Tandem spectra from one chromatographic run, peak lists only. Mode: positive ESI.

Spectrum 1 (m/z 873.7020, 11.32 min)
132.9793 6
135.0061 6
143.0475 5
158.9741 4
173.1542 4
218.0728 4
226.9483 36
255.0716 5
352.9221 4
392.0100 5
400.0078 5
428.4362 4
430.9102 7
498.9832 5
548.0472 4
568.9376 5
655.9782 4
703.2809 5
783.0160 4
791.6417 5
830.0284 5
873.6978 100

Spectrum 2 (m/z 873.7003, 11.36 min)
148.9838 3
214.9877 3
226.9529 11
241.0401 3
287.0683 3
319.1003 3
329.0545 3
342.0753 3
344.2469 3
362.9194 3
376.8952 3
389.8554 3
550.4525 3
556.2256 3
646.7753 3
761.1431 3
804.6155 3
809.4753 3
873.6988 100

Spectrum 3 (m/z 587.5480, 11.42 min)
148.9722 3
159.0025 4
176.0665 4
184.8848 4
204.9801 4
215.1075 4
241.1075 3
282.2934 6
283.2827 4
293.1298 3
319.1101 4
328.8513 3
343.2447 4
365.1824 3
395.0271 3
403.0038 3
441.1298 4
547.0150 4
587.5435 100

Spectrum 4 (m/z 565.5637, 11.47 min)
111.0063 8
145.0290 7
148.9710 7
158.9631 22
170.0236 8
175.0366 6
198.0760 9
217.0453 7
226.9508 21
240.9702 7
281.2890 15
282.2142 11
282.2788 100
283.2815 16
299.3020 13
309.3267 15
310.2516 7
310.3076 83
311.3161 16
327.3398 20
395.1599 7
404.1178 9

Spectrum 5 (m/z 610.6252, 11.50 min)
158.9643 5
161.1067 5
176.0724 6
180.9487 5
203.0608 6
205.0402 8
281.2957 15
282.2328 8
282.2760 92
283.2747 24
299.2591 6
299.3019 47
300.3137 10
309.3209 19
310.3067 100
311.3158 20
327.3336 39
328.3352 13
407.0172 5
565.5695 21
566.5440 7
567.5735 6

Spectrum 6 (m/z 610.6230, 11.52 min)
123.0419 5
162.0547 4
162.9805 3
176.0681 3
210.0783 5
226.9509 5
237.1185 4
281.2947 16
282.2097 3
282.2782 81
283.2796 28
299.2397 6
299.3074 31
300.3082 6
309.3262 18
310.3099 100
311.3120 22
312.3266 3
327.3313 42
328.3421 11
565.5799 11
566.5744 10

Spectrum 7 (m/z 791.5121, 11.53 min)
158.9584 19
175.0330 5
226.9449 33
231.0965 7
232.9955 5
251.1344 5
254.9861 7
295.9919 6
302.1375 6
351.2981 5
423.0639 5
587.5424 100
587.6270 7
588.5566 48
651.4644 5

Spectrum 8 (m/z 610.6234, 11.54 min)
125.1008 5
158.9598 5
198.9733 5
231.0910 6
271.1245 5
281.2908 15
282.2036 7
282.2777 85
283.2854 19
285.0274 5
299.3034 49
300.2948 10
309.3275 22
310.3080 100
311.3091 26
312.3053 7
327.3355 33
328.3391 5
345.0850 5
439.1837 5
565.5641 16
566.5643 5

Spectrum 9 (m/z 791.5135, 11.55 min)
135.0854 6
158.9618 26
184.8860 6
226.9520 45
236.1039 6
250.1241 6
258.1127 6
259.0198 6
264.9987 6
281.1340 9
284.9233 7
367.1606 5
412.1692 7
449.1810 6
457.2060 6
524.1052 5
525.2275 7
587.5440 100
588.5491 39
589.5719 8
731.4930 7

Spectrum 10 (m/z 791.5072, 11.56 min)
106.9497 6
146.9861 8
158.9637 29
175.0401 7
184.9913 6
199.0008 8
226.9448 38
252.9039 6
304.0420 6
312.0402 8
319.0584 6
337.0627 6
355.1302 7
479.2323 7
553.0381 8
587.5499 100
588.5503 44
589.5569 9
638.0649 7
771.0382 6
788.9067 7
789.6047 7

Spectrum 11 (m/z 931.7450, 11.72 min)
132.9772 7
222.9876 6
226.9611 6
242.9672 7
247.0911 5
275.1501 7
310.9106 6
311.0022 5
315.1927 6
320.8620 6
331.0761 5
333.1332 5
393.9356 6
418.0305 6
424.9927 7
446.1230 6
497.2539 8
504.9926 7
521.1833 6
659.0427 6
715.0415 5
931.7451 100

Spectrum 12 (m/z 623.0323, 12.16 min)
168.0017 8
184.8897 8
269.9336 7
289.9457 9
290.9230 8
291.9387 7
331.9521 7
333.9449 6
351.9506 11
352.9516 6
393.9659 26
413.9709 16
415.9751 11
455.9890 15
457.9666 6
475.9918 20
477.9895 50
540.0055 93
541.0143 11
558.0161 31
559.0240 6
623.0322 100

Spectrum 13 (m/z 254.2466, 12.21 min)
100.1099 10
115.0984 7
118.0695 5
131.0612 4
135.0594 8
137.0941 4
137.1328 7
139.1098 4
148.9715 4
177.0901 5
184.1005 5
184.8782 6
195.0903 5
198.0605 5
206.0286 6
209.9799 5
210.1956 6
212.2343 100
213.1275 6
213.2419 23
254.2491 22

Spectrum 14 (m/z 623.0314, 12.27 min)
184.8873 5
206.9690 6
289.9380 8
309.9494 6
331.9554 15
333.9448 5
349.9624 6
351.9608 12
352.9416 7
373.9621 6
393.9699 32
395.9663 5
413.9759 17
415.9654 14
455.9859 20
457.9851 10
475.9891 24
477.9859 52
540.0069 100
541.0001 10
558.0169 38
623.0317 100

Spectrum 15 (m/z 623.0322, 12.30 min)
269.9333 4
289.9461 9
290.9265 9
331.9517 12
333.9474 6
351.9627 12
353.9521 7
373.9576 5
393.9670 20
413.9767 15
415.9749 16
455.9843 20
457.9825 9
475.9921 18
477.9913 36
478.9902 7
540.0067 90
541.0101 13
558.0123 36
559.0228 5
602.0173 5
623.0316 100

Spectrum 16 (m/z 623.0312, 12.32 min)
269.9318 6
287.9498 6
289.9396 8
331.9521 10
333.9496 6
349.9591 6
351.9578 8
353.9548 5
373.9648 5
393.9705 24
413.9728 15
415.9705 18
455.9850 17
457.9799 10
475.9933 25
477.9898 43
478.9845 5
540.0067 100
541.0114 12
558.0158 32
559.0183 6
623.0327 89

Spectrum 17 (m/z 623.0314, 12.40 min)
125.9922 5
247.9312 4
287.9473 4
289.9422 9
329.9567 5
331.9535 14
333.9546 4
351.9582 10
353.9513 6
373.9661 4
391.9703 4
393.9698 24
413.9778 14
415.9709 17
455.9852 17
457.9815 8
475.9926 24
477.9879 42
540.0043 100
541.0085 13
558.0155 30
623.0314 74

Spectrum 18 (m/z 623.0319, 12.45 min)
269.9378 5
287.9495 5
289.9413 7
290.9243 5
311.9470 4
331.9525 12
349.9648 4
351.9583 7
353.9548 6
393.9702 23
413.9770 14
415.9711 17
455.9859 16
457.9832 8
475.9916 27
477.9888 41
478.9895 5
540.0052 100
541.0057 11
558.0144 32
559.0195 4
623.0309 88

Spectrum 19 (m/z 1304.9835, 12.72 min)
264.8752 2
622.0394 4
683.9528 13
684.9468 2
685.9474 6
701.8588 3
701.9651 100
702.9659 12
703.9611 36
704.9600 5
705.9675 2
711.9559 7
713.9532 5
721.9503 2
726.9767 4
1096.5028 3
1194.1882 2
1282.3517 2
1283.2950 2
1296.5179 2
1297.8801 3
1304.9850 11

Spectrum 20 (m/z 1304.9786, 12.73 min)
282.8832 6
295.9120 2
296.9019 2
313.8766 2
622.0340 5
683.9518 12
685.9504 5
701.9601 100
702.9662 12
703.9585 37
704.9658 3
705.9772 2
711.9590 9
713.9697 3
724.9702 3
726.9673 3
888.8801 2
1156.2026 2
1252.0840 2
1277.5168 2
1287.9109 2
1304.9797 16

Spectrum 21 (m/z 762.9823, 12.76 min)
393.9710 22
477.9826 10
540.0093 33
598.0038 14
602.0293 37
603.0356 13
622.0297 21
647.9540 12
649.9598 17
675.9772 16
677.9599 100
678.9774 21
695.9741 56
696.9710 24
720.9636 11
721.8994 11
721.9516 71
722.0028 17
722.9335 18
723.9401 12
739.9648 36
740.9824 13

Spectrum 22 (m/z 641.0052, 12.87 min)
148.9987 8
270.9677 10
363.8144 8
381.7935 8
386.8077 8
406.9560 12
446.8110 10
489.7977 13
496.8289 9
529.2233 11
540.0035 14
542.0156 10
552.6694 10
582.0165 9
592.9956 8
602.0236 100
603.0300 9
619.9680 13
622.0168 13

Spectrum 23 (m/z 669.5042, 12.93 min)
188.9788 2
317.0612 2
332.9246 3
333.9475 3
376.8964 2
393.9672 3
414.9762 3
455.9755 4
457.9818 3
475.9824 2
477.9860 6
540.0022 11
558.0152 3
560.0301 3
560.3208 2
581.9815 3
591.5460 2
602.0173 15
603.0511 3
621.8890 3
622.0286 100
623.0295 14

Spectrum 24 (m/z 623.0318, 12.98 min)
269.9361 5
287.9453 4
289.9424 8
290.9278 4
329.9579 5
331.9524 11
333.9488 4
351.9586 7
353.9536 5
393.9691 23
395.9653 4
413.9762 14
415.9709 15
455.9867 21
457.9825 8
475.9924 23
477.9890 40
478.9831 4
540.0051 100
541.0067 12
558.0157 32
623.0317 88

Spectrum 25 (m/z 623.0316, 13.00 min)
269.9357 5
287.9454 5
289.9416 8
329.9559 4
331.9534 12
333.9473 4
351.9588 9
353.9543 5
391.9753 5
393.9697 24
395.9664 5
413.9755 16
415.9704 15
455.9861 22
457.9826 7
475.9931 24
477.9883 42
478.9788 5
540.0054 100
541.0087 14
558.0161 38
623.0317 89

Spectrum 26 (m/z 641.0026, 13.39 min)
125.9985 6
373.9575 6
437.9733 7
455.9811 6
468.0266 8
517.9869 6
540.0060 24
582.0209 12
601.9193 7
602.0222 100
603.0182 28

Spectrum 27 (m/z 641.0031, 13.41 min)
120.9951 5
288.9282 8
415.9424 6
456.6562 8
462.0168 5
582.0203 8
602.0262 100
603.0042 5
603.0461 9
635.9822 5
640.9993 21

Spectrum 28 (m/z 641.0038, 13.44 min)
414.8759 4
435.9777 5
494.8943 4
538.0073 6
539.9971 6
582.0290 5
602.0225 100
603.0014 7
603.0405 11
622.0342 5
622.8531 5
641.0073 9

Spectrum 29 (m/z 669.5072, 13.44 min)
371.0060 4
518.0042 3
520.0068 5
539.9948 5
540.0233 6
558.0045 4
602.0215 19
620.9940 4
622.0264 100
623.0316 24
624.0455 8

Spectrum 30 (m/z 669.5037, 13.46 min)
197.0457 4
232.8954 4
289.9494 4
329.0175 4
371.9484 4
418.9074 4
455.9955 8
459.9753 4
464.8356 4
476.0149 6
477.9819 4
540.0206 18
562.0024 5
582.0240 6
602.0226 34
603.0104 4
622.0265 100
623.0391 22
624.0344 6
649.4794 4

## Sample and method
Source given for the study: Coral
Acquired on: Q Exactive
Project: Coral Organelles
